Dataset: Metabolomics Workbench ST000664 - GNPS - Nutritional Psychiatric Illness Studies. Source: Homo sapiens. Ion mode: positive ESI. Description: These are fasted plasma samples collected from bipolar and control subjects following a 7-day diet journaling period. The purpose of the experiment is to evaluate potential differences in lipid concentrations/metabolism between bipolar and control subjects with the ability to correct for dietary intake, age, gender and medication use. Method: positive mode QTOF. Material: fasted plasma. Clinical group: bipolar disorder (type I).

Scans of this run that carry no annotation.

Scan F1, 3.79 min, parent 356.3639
{"mz_array": [59.0630,356.3611,249.1839,161.0957,339.2593,253.1416,265.1803,159.0831,339.3282,177.0922,298.3112,236.9769,161.0905,161.1043,195.0452,321.2586],
 "intensity_array": [100,46,19,13,11,11,5,5,5,4,4,4,4,4,4,3]}

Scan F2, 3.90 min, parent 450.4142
{"mz_array": [347.3143,433.3850,415.3591,59.0627,151.0972,89.0606,397.3420,133.0856,341.0564,433.2034,329.3007,285.2758],
 "intensity_array": [100,43,22,19,18,9,7,7,6,6,4,4]}

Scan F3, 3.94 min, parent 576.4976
{"mz_array": [559.4713,576.4941,279.2316,541.4554,523.4551,375.3260,447.3474,461.3615,137.1307],
 "intensity_array": [100,81,49,13,6,4,4,3,3]}

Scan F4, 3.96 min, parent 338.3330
{"mz_array": [338.3329,321.3052,280.0940,303.2976,110.1033,207.1964,256.2566,242.2445,83.0893,124.1215,55.0565,59.0630,223.2017,195.0308,165.1579,81.0711,237.2142],
 "intensity_array": [100,53,21,17,8,7,6,6,6,6,5,4,4,3,3,2,2]}

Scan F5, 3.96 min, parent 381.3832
{"mz_array": [381.3841,239.0016,265.2717,364.3214,172.9452,336.3133,216.9834,260.9574,123.1102,336.3379],
 "intensity_array": [100,17,13,12,10,10,8,6,4,2]}

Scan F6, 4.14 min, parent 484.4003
{"mz_array": [484.4012,364.2614,123.0780,467.3921,421.4022,153.1583],
 "intensity_array": [100,19,11,11,10,3]}

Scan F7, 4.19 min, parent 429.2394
{"mz_array": [429.2376,165.0875,59.0628,371.0562,341.0299,383.3255,195.0343,383.3393],
 "intensity_array": [100,4,4,4,3,2,1,1]}

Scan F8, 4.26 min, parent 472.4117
{"mz_array": [472.4086,413.2649,59.0623,352.2621,409.4018,455.2858,411.9725,301.1374,455.4088,437.3936,391.3973],
 "intensity_array": [100,59,42,12,6,4,3,3,3,3,3]}

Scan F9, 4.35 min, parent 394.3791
{"mz_array": [59.0626,394.3750,195.1216,377.2580,232.9819,377.3289,377.2779,250.9902,149.0247,293.0014,377.3515,89.0620,151.0253,150.0280,133.0841,278.2892],
 "intensity_array": [100,72,37,20,18,17,14,13,11,9,8,7,6,5,3,3]}

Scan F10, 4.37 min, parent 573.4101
{"mz_array": [573.4173,59.0633,195.0363,520.4891,293.2018,502.4749,295.2224,538.4832,116.9653],
 "intensity_array": [100,10,8,6,4,3,3,2,1]}

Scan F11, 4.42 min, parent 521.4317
{"mz_array": [521.4301,59.0628,195.0365,281.0582,223.0652,504.3112,503.3748,503.3556,184.0751,503.3274,116.9681,415.0235,196.0467,461.1623,417.2619,398.9616,299.0598,299.0722],
 "intensity_array": [100,15,12,10,8,6,5,5,4,4,3,2,2,2,2,2,1,1]}

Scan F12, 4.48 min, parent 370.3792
{"mz_array": [59.0627,370.3796,325.3340,353.2623,335.2240,312.3312,353.3412,325.2806],
 "intensity_array": [100,48,12,5,4,4,3,3]}

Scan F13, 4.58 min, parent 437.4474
{"mz_array": [100.1130,377.2898,437.4467,395.3036,83.0868,376.2919,375.2784],
 "intensity_array": [100,40,38,9,7,5,5]}

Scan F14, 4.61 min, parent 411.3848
{"mz_array": [217.0187,411.3799,109.1032,338.3423,393.3741,127.1114,149.0224,67.0627],
 "intensity_array": [100,26,19,18,9,5,3,3]}

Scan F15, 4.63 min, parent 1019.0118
{"mz_array": [344.3497,681.6833,1019.0217,343.3493],
 "intensity_array": [100,83,13,6]}

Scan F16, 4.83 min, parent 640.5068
{"mz_array": [623.3135,511.1896,567.2524,510.1866,566.2504,455.1285,454.1257,622.3107,336.1799,280.1176,337.1832,223.0519],
 "intensity_array": [100,30,29,17,8,8,5,5,4,4,4,3]}

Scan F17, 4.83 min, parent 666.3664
{"mz_array": [666.3661,621.3088,509.1830,565.2458,433.1527],
 "intensity_array": [100,96,11,8,3]}

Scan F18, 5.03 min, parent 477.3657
{"mz_array": [477.3706,59.0631,417.1581,335.1791,279.1134,445.3727,195.0363,361.0930,271.2066,239.1420,361.1054,215.1471,223.0491,305.0327],
 "intensity_array": [100,62,16,10,7,5,4,4,4,3,3,3,2,2]}

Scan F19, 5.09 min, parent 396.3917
{"mz_array": [149.0232,59.0627,379.2138,396.3936,261.1479,249.0782,101.0600,379.3140,119.0681,113.1326,379.3515,71.0863,57.0720,55.0564],
 "intensity_array": [100,91,39,34,13,11,9,6,5,4,4,3,3,3]}

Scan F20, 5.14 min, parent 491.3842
{"mz_array": [491.3845,59.0634,139.1069],
 "intensity_array": [100,44,2]}

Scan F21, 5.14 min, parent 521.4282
{"mz_array": [521.4318,59.0629,195.0359,503.4117,445.3581,417.1581,445.3735,417.1697,417.3628,116.9669,307.1122],
 "intensity_array": [100,30,6,5,3,2,2,2,2,1,1]}

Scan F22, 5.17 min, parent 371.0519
{"mz_array": [371.0562,59.0627,195.0399,116.9695,195.0301,161.0368,129.0546,353.0449,268.9518,232.9934,134.9792],
 "intensity_array": [100,36,36,25,12,12,8,7,6,5,2]}

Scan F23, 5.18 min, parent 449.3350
{"mz_array": [449.3384,59.0633],
 "intensity_array": [100,46]}

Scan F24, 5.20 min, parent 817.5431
{"mz_array": [817.5517,688.3931,632.3288,744.4545,576.2659,219.1732,800.5182,713.4908,163.1119,526.2866,470.2292,697.5239,179.1057,184.0734,364.1857,759.5671,558.2513,195.0341],
 "intensity_array": [100,48,22,17,16,15,7,5,5,5,4,3,3,2,2,2,2,2]}

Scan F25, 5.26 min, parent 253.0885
{"mz_array": [195.0354,116.9681,59.0627,253.0881,134.9782],
 "intensity_array": [100,75,48,10,7]}

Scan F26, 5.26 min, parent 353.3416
{"mz_array": [293.0009,232.9845,250.9926,148.8900,69.0716,146.8741,353.3454,335.2382,285.2826,311.0074,285.2707],
 "intensity_array": [100,99,47,25,23,18,12,12,7,6,4]}

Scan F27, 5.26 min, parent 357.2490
{"mz_array": [357.2513,348.2423,162.9466,180.9585,236.2355,236.9769,340.3554,59.0601,338.9592,184.0753,86.0979],
 "intensity_array": [100,21,12,8,6,4,4,2,1,1,1]}

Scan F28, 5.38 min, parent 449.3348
{"mz_array": [59.0626,419.2415,196.0408,195.0363,388.9610,195.0422,116.9649,254.9991,431.0240,298.2812,271.1184],
 "intensity_array": [100,47,19,17,12,9,6,6,5,4,3]}

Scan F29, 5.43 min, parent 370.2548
{"mz_array": [370.2582,361.2525,162.9465,262.2546,222.0162,180.9565,353.3434,118.9226,352.3586,240.0364,266.1483,184.0721,252.1531,104.1147,353.2559],
 "intensity_array": [100,16,16,11,5,4,4,4,3,2,2,1,1,1,1]}

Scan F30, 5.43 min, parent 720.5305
{"mz_array": [720.5345,621.3469,500.4830,184.0729,518.4957,690.9919,100.1126,680.4244],
 "intensity_array": [100,52,14,10,9,4,4,3]}

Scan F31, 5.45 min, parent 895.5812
{"mz_array": [701.5582,184.0728,895.5790],
 "intensity_array": [100,21,15]}

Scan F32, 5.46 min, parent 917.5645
{"mz_array": [723.5360,664.4678,540.4737],
 "intensity_array": [100,18,6]}

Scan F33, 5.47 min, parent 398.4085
{"mz_array": [59.0627,398.4095,340.3565],
 "intensity_array": [100,32,10]}

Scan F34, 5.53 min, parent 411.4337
{"mz_array": [217.0183,293.0035,149.0233,232.9832,250.9930,366.3686,195.0379],
 "intensity_array": [100,5,5,5,4,4,3]}

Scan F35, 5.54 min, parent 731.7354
{"mz_array": [366.3741,184.0714,731.7411,349.3513,111.0908,701.9831,185.0713,590.5150,534.4890,714.5654,696.5489,590.4687,331.3396],
 "intensity_array": [100,41,28,15,7,7,7,4,4,4,4,3,3]}

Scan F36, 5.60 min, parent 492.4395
{"mz_array": [363.1732,475.3039,429.3688,307.1144,419.2397,165.0905,251.0423,429.3906,447.3845],
 "intensity_array": [100,80,76,46,22,13,9,7,4]}

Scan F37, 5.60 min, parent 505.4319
{"mz_array": [59.0626,505.4273,445.3614],
 "intensity_array": [100,75,12]}

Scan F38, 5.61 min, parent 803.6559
{"mz_array": [803.6637,744.4606,620.4745,184.0727,619.4775,598.4769,744.5033,146.9813,429.3664,711.5591],
 "intensity_array": [100,56,43,30,6,5,5,3,3,3]}

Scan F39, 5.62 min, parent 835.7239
{"mz_array": [470.3781,711.5369,777.5712,184.0750,652.4917,776.5345,750.5512,389.0605,599.5057,469.3616,775.4727,775.4927,773.5445,775.5143,650.5230,470.3227,195.0305],
 "intensity_array": [100,79,72,72,66,62,61,44,41,36,31,31,31,10,9,8,8]}

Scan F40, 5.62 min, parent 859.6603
{"mz_array": [859.6552,184.0735,413.2662,625.5046,711.5375,469.3670,625.5351,652.4593,842.5265,283.0203,104.1055,59.0625],
 "intensity_array": [100,12,5,4,3,2,2,2,1,1,1,1]}

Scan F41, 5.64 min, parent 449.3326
{"mz_array": [59.0627,195.0363,431.3722,272.9867,149.0188,432.1872,197.0354,196.0469,85.1097,150.0246,262.8379,242.8090,134.9765,379.2545],
 "intensity_array": [100,16,15,13,12,7,6,5,5,4,4,4,4,3]}

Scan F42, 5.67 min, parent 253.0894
{"mz_array": [195.0377,116.9681,59.0632,134.9789],
 "intensity_array": [100,64,46,6]}

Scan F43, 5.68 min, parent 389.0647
{"mz_array": [195.0359,116.9681,371.0555,389.0652,134.9783],
 "intensity_array": [100,31,19,6,5]}

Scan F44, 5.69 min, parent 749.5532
{"mz_array": [749.5524,690.4838,566.4882,184.0752,690.5247],
 "intensity_array": [100,25,19,3,1]}

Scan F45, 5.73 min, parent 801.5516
{"mz_array": [219.1740,801.5477,784.5230,728.4616,203.1430],
 "intensity_array": [100,54,34,7,6]}

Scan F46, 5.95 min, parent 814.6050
{"mz_array": [756.5522,814.6053,184.0738,629.5396],
 "intensity_array": [100,16,13,3]}

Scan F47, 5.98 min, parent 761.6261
{"mz_array": [703.5728,184.0740,761.6199],
 "intensity_array": [100,28,15]}

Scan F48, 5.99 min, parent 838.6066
{"mz_array": [780.5517,838.6032,184.0736],
 "intensity_array": [100,16,11]}

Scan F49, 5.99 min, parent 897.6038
{"mz_array": [703.5726,184.0735,897.5991],
 "intensity_array": [100,20,18]}

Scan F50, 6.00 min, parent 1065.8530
{"mz_array": [703.5714,725.5538,1065.8431,184.0733,666.4774,542.4873,704.5717],
 "intensity_array": [100,65,39,18,12,6,4]}

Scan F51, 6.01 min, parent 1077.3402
{"mz_array": [725.5560,1077.3380,726.5582,666.4817,542.4893,667.4869],
 "intensity_array": [100,67,50,18,10,6]}

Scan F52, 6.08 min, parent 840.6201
{"mz_array": [782.5675,840.6202,184.0737],
 "intensity_array": [100,16,13]}

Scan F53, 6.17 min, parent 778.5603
{"mz_array": [719.4608,595.4670,573.4855,184.0733,146.9823,751.5704,757.5505,756.5492,752.5840],
 "intensity_array": [100,90,16,9,7,6,5,4,4]}

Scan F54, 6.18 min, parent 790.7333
{"mz_array": [369.3514,732.5510,404.3891,649.5176,184.0736,782.5675,607.4663,731.4595,605.5428,781.5535,780.5560,783.5767,757.5502],
 "intensity_array": [100,95,37,33,29,14,13,12,4,4,4,3,3]}

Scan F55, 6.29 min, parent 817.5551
{"mz_array": [759.5706,806.5668,184.0728,809.5820,808.5781,807.5736,758.5642,810.5963,185.0740,645.4791,758.4843,805.5385],
 "intensity_array": [100,44,24,14,14,9,7,5,5,4,4,3]}

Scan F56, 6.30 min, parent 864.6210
{"mz_array": [806.5656,864.6187,184.0735],
 "intensity_array": [100,14,10]}

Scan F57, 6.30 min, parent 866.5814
{"mz_array": [808.5795,184.0734,807.5674],
 "intensity_array": [100,10,6]}

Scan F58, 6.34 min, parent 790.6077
{"mz_array": [782.5668,605.5464,184.0730,732.5517,758.5671],
 "intensity_array": [100,28,23,7,3]}

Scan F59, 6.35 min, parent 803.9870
{"mz_array": [782.5665,783.5704,184.0730,758.5682,621.4810,745.4775,784.5726,185.0756,599.5063],
 "intensity_array": [100,66,58,41,31,30,24,4,4]}

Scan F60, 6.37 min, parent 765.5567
{"mz_array": [580.5367,624.5057,579.5336,623.5020,758.5672,184.0732],
 "intensity_array": [100,95,18,7,5,5]}

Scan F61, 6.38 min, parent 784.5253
{"mz_array": [184.0737,185.0767,186.0780,782.0544,125.0001],
 "intensity_array": [100,41,16,8,4]}

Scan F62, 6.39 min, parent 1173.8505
{"mz_array": [782.5684,758.5674,783.5665,780.5491,1173.8403,806.5625,759.5741,184.0739,807.5705,805.5628,808.5895,781.5468,830.5618,804.5449,784.5762,831.5656,185.0800,809.5933],
 "intensity_array": [100,51,51,28,27,26,26,18,15,13,13,11,10,10,8,7,3,3]}

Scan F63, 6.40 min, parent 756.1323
{"mz_array": [184.0734,185.0813,735.5597,754.1423],
 "intensity_array": [100,8,4,3]}

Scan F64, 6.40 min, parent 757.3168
{"mz_array": [184.0733,185.0790,755.5390,755.1617],
 "intensity_array": [100,13,8,6]}

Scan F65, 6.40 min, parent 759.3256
{"mz_array": [184.0735,185.0762,757.1366,125.0008,184.9628,86.0981,497.3411],
 "intensity_array": [100,31,12,10,4,4,3]}

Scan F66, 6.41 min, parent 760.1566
{"mz_array": [184.0734,185.0766,125.0006,186.0782,757.1238],
 "intensity_array": [100,31,6,6,3]}

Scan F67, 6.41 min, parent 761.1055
{"mz_array": [184.0739,185.0770,186.0785,125.0003],
 "intensity_array": [100,33,15,4]}

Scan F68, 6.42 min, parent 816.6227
{"mz_array": [758.5673,184.0738,816.6207],
 "intensity_array": [100,14,14]}

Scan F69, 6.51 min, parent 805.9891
{"mz_array": [785.5844,784.5798,184.0734,786.5905,747.4918,623.5007,759.5725,747.5733,758.5707,622.4834,185.0763,746.4780,783.5709],
 "intensity_array": [100,84,84,25,10,10,7,6,6,6,5,5,3]}

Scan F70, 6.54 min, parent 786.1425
{"mz_array": [184.0735,185.0766,124.9999,186.0785],
 "intensity_array": [100,23,4,3]}

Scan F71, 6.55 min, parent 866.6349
{"mz_array": [808.5829,866.6335,184.0733],
 "intensity_array": [100,17,10]}

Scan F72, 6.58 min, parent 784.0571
{"mz_array": [184.0730,782.0623,125.0000,185.0763],
 "intensity_array": [100,9,5,4]}

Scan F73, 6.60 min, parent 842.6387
{"mz_array": [784.5800,842.6334,184.0732],
 "intensity_array": [100,14,12]}

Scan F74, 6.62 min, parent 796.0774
{"mz_array": [184.0737,784.5820,785.5854,796.0724,747.4853,623.4962,748.4965,624.5042,786.6055,601.5172],
 "intensity_array": [100,98,82,16,15,13,11,8,4,3]}
